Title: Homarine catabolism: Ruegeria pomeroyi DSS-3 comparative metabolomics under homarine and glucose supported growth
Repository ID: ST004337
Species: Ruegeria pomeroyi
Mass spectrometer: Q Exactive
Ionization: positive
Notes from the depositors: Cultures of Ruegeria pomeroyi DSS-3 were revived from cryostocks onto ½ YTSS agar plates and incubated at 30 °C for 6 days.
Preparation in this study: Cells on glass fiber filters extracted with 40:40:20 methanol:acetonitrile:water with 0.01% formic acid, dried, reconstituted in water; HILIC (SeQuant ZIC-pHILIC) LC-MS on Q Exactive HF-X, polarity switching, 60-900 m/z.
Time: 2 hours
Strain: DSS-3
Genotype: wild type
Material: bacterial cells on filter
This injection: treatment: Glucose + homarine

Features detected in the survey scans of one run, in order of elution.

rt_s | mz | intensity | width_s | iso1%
473 | 154.0444 | 2.4e4 | 50 | -
473 | 282.0831 | 1.6e4 | 24 | -
474 | 185.1282 | 3.3e4 | 20 | -
474 | 397.2696 | 2.2e4 | 22 | -
474 | 170.1003 | 1.9e4 | 15 | -
475 | 208.1333 | 5.0e4 | 18 | -
475 | 130.0500 | 3.1e4 | 15 | -
475 | 192.1748 | 2.3e4 | 53 | -
476 | 102.0666 | 3.2e4 | 23 | -
476 | 146.0812 | 2.0e4 | 43 | -
476 | 140.9591 | 2.0e4 | 16 | -
477 | 139.0502 | 9.0e4 | 9 | -
477 | 172.9767 | 7.3e4 | 22 | -
477 | 155.0539 | 7.2e4 | 19 | -
477 | 266.0999 | 2.5e4 | 24 | -
479 | 358.1219 | 2.6e4 | 10 | -
479 | 263.1239 | 1.8e4 | 6 | -
480 | 83.0861 | 2.5e4 | 25 | -
480 | 98.0969 | 2.1e4 | 14 | -
480 | 267.0975 | 2.0e4 | 12 | -
481 | 140.0343 | 7.8e4 | 8 | -
481 | 291.0698 | 7.1e4 | 10 | -
481 | 295.0581 | 2.9e4 | 11 | -
481 | 162.1106 | 2.9e4 | 9 | -
481 | 171.1380 | 2.3e4 | 82 | -
481 | 147.0765 | 2.2e4 | 20 | -
481 | 307.0438 | 2.0e4 | 9 | -
481 | 209.1229 | 1.7e4 | 9 | -
482 | 137.0459 | 1.0e5 | 11 | -
482 | 141.0340 | 3.9e4 | 12 | -
482 | 269.0880 | 2.7e4 | 13 | -
482 | 268.1039 | 1.8e4 | 18 | -
482 | 159.0917 | 1.7e4 | 14 | -
482 | 423.1827 | 1.7e4 | 19 | -
482 | 105.0677 | 2.2e4 | 7 | -
482 | 156.1383 | 2.2e4 | 47 | -
482 | 235.9130 | 1.6e4 | 9 | -
483 | 178.0723 | 1.3e5 | 16 | -
483 | 138.0913 | 7.1e4 | 7 | -
484 | 137.1074 | 2.1e4 | 28 | -
485 | 122.0715 | 1.7e5 | 4 | -
485 | 137.0822 | 1.7e5 | 6 | -
485 | 126.0663 | 1.6e5 | 4 | -
485 | 124.0871 | 1.4e5 | 4 | -
485 | 84.0563 | 1.3e5 | 4 | -
485 | 117.0662 | 1.2e5 | 4 | -
485 | 85.0766 | 1.2e5 | 4 | -
485 | 89.0715 | 1.1e5 | 4 | -
485 | 136.0870 | 1.1e5 | 6 | -
485 | 114.0665 | 1.0e5 | 4 | -
485 | 113.0712 | 9.8e4 | 4 | -
485 | 154.0975 | 9.7e4 | 6 | -
485 | 156.0768 | 9.0e4 | 5 | -
485 | 151.0974 | 8.8e4 | 4 | -
485 | 87.0923 | 8.7e4 | 4 | -
485 | 100.0510 | 8.2e4 | 5 | -
485 | 145.0971 | 7.5e4 | 5 | -
485 | 138.0663 | 7.0e4 | 4 | -
485 | 69.0455 | 6.8e4 | 4 | -
485 | 142.0801 | 6.8e4 | 8 | -
485 | 128.0820 | 6.1e4 | 4 | -
485 | 115.0869 | 5.4e4 | 6 | -
485 | 149.0822 | 5.3e4 | 4 | -
485 | 131.0816 | 5.1e4 | 6 | -
485 | 164.0926 | 4.6e4 | 8 | -
485 | 143.0815 | 4.6e4 | 4 | -
485 | 127.0616 | 4.0e4 | 4 | -
485 | 130.0612 | 4.0e4 | 4 | -
485 | 99.0922 | 2.8e4 | 16 | -
485 | 132.0770 | 2.6e4 | 9 | -
485 | 220.1181 | 2.1e4 | 24 | -
485 | 151.0866 | 2.0e4 | 42 | -
485 | 117.1025 | 1.8e4 | 9 | -
485 | 147.9837 | 1.6e4 | 24 | -
486 | 337.9829 | 4.3e4 | 14 | -
486 | 275.1601 | 2.5e4 | 13 | -
486 | 129.1024 | 1.7e4 | 16 | -
487 | 138.1365 | 1.6e5 | 11 | -
487 | 93.1378 | 1.5e5 | 13 | 8
487 | 137.1303 | 4.8e4 | 12 | -
487 | 92.1315 | 4.0e4 | 11 | -
487 | 142.8693 | 4.0e4 | 14 | -
487 | 120.0657 | 2.9e4 | 16 | -
487 | 106.0752 | 2.5e4 | 26 | -
488 | 158.0812 | 6.1e4 | 24 | 17
488 | 184.0718 | 4.0e4 | 15 | -
488 | 284.0989 | 3.0e4 | 23 | -
489 | 335.9851 | 5.8e4 | 12 | -
489 | 342.2024 | 2.7e4 | 17 | -
489 | 169.0972 | 2.3e4 | 21 | -
489 | 115.0950 | 2.2e4 | 76 | -
490 | 249.1234 | 3.0e4 | 21 | -
490 | 439.8911 | 2.1e4 | 13 | -
491 | 133.0761 | 2.1e4 | 46 | -
492 | 131.1625 | 1.5e5 | 44 | -
492 | 167.9219 | 3.8e4 | 17 | -
493 | 126.0527 | 2.0e4 | 24 | -
494 | 81.0453 | 1.1e5 | 15 | -
496 | 612.6967 | 2.2e4 | 15 | -
496 | 199.1693 | 1.8e4 | 47 | -
497 | 142.0801 | 4.0e4 | 19 | -
497 | 136.9708 | 3.7e4 | 10 | -
497 | 355.3681 | 1.7e4 | 41 | -
498 | 608.7008 | 2.3e4 | 15 | -
498 | 152.1070 | 1.8e4 | 45 | -
498 | 509.7508 | 1.7e4 | 15 | -
499 | 102.0554 | 6.5e4 | 21 | -
499 | 601.7476 | 2.1e4 | 14 | -
500 | 506.7936 | 4.2e4 | 12 | -
500 | 508.7912 | 4.0e4 | 15 | -
500 | 116.9848 | 6.0e4 | 13 | -
500 | 603.7462 | 5.5e4 | 12 | -
500 | 610.6992 | 3.3e4 | 15 | -
500 | 199.1270 | 2.8e4 | 15 | -
500 | 211.1693 | 2.4e4 | 48 | -
500 | 504.7953 | 2.3e4 | 14 | -
500 | 316.2846 | 2.0e4 | 67 | -
502 | 117.1138 | 4.0e4 | 19 | -
502 | 140.0107 | 1.8e4 | 22 | -
503 | 310.8899 | 4.4e4 | 14 | -
503 | 513.7467 | 3.3e4 | 15 | -
503 | 155.0104 | 2.1e4 | 7 | -
503 | 197.0397 | 1.2e5 | 20 | -
503 | 605.7439 | 6.2e4 | 14 | -
503 | 114.9868 | 5.5e4 | 14 | -
503 | 607.7416 | 4.4e4 | 12 | -
503 | 312.8878 | 4.1e4 | 14 | -
503 | 510.7890 | 2.4e4 | 12 | -
504 | 199.0376 | 1.3e5 | 19 | -
504 | 98.9846 | 3.5e4 | 24 | -
504 | 193.1336 | 2.4e4 | 72 | -
504 | 609.7397 | 2.1e4 | 10 | -
505 | 159.0764 | 4.3e4 | 20 | -
505 | 511.7487 | 2.6e4 | 16 | -
505 | 317.8433 | 2.5e4 | 16 | -
505 | 315.8453 | 2.3e4 | 20 | -
506 | 127.0735 | 7.8e4 | 3 | -
506 | 128.1435 | 3.6e4 | 27 | -
506 | 249.1961 | 3.2e4 | 60 | -
507 | 97.0653 | 1.9e4 | 51 | -
508 | 165.9239 | 4.0e4 | 10 | -
508 | 141.0659 | 3.8e4 | 19 | -
508 | 332.1855 | 2.0e4 | 51 | -
509 | 126.8954 | 1.7e5 | 13 | -
510 | 140.8713 | 4.1e4 | 12 | -
510 | 142.8693 | 3.6e4 | 13 | -
510 | 167.9219 | 3.6e4 | 9 | -
510 | 266.0998 | 2.8e4 | 17 | -
511 | 124.8975 | 1.6e5 | 13 | -
511 | 335.9851 | 5.1e4 | 14 | -
511 | 439.8912 | 3.0e4 | 11 | -
511 | 342.2021 | 2.6e4 | 14 | -
511 | 188.0318 | 1.9e4 | 16 | -
511 | 212.1645 | 1.7e4 | 13 | -
512 | 73.0403 | 7.2e4 | 84 | -
512 | 337.9830 | 6.0e4 | 12 | -
512 | 119.0835 | 2.9e4 | 35 | -
512 | 172.1332 | 2.0e4 | 28 | -
513 | 244.0928 | 1.1e5 | 13 | 18
513 | 182.0674 | 4.4e4 | 14 | -
513 | 217.0683 | 2.8e4 | 12 | -
513 | 397.2696 | 2.0e4 | 29 | -
514 | 274.2739 | 3.3e4 | 38 | -
514 | 474.8934 | 2.5e4 | 24 | -
515 | 261.1211 | 1.0e5 | 13 | 16
515 | 150.0914 | 1.7e4 | 44 | -
516 | 445.1648 | 2.9e4 | 24 | -
516 | 176.0706 | 2.2e4 | 17 | -
516 | 266.0747 | 2.0e4 | 13 | -
516 | 165.0671 | 2.0e4 | 9 | -
516 | 256.2272 | 1.6e4 | 34 | -
517 | 81.0454 | 1.1e5 | 64 | -
517 | 316.1883 | 5.7e4 | 17 | -
517 | 235.0805 | 5.1e4 | 31 | -
517 | 62.9825 | 4.9e4 | 17 | -
517 | 144.9274 | 2.4e4 | 10 | -
517 | 216.0665 | 2.4e4 | 16 | -
517 | 128.1071 | 1.8e4 | 65 | -
517 | 197.1284 | 1.8e4 | 40 | -
518 | 278.9031 | 4.1e4 | 17 | -
518 | 135.0440 | 4.0e4 | 20 | -
518 | 170.1003 | 3.3e4 | 30 | -
518 | 153.0738 | 3.1e4 | 76 | -
518 | 157.1700 | 2.0e4 | 49 | -
519 | 139.0502 | 1.3e5 | 17 | -
519 | 250.0509 | 8.9e4 | 35 | -
519 | 218.9364 | 2.5e4 | 17 | -
519 | 162.0501 | 2.1e4 | 13 | -
519 | 225.1314 | 1.8e4 | 12 | -
520 | 128.9536 | 7.8e4 | 14 | -
520 | 208.1332 | 7.2e4 | 15 | -
520 | 106.0528 | 3.6e4 | 12 | -
520 | 87.0640 | 2.7e4 | 31 | -
520 | 356.8803 | 2.3e4 | 11 | -
520 | 140.0373 | 2.1e4 | 14 | -
520 | 128.0819 | 2.0e4 | 27 | -
520 | 293.1343 | 1.9e4 | 6 | -
520 | 162.0086 | 1.9e4 | 16 | -
520 | 272.1423 | 1.9e4 | 8 | -
520 | 67.0298 | 1.9e4 | 27 | -
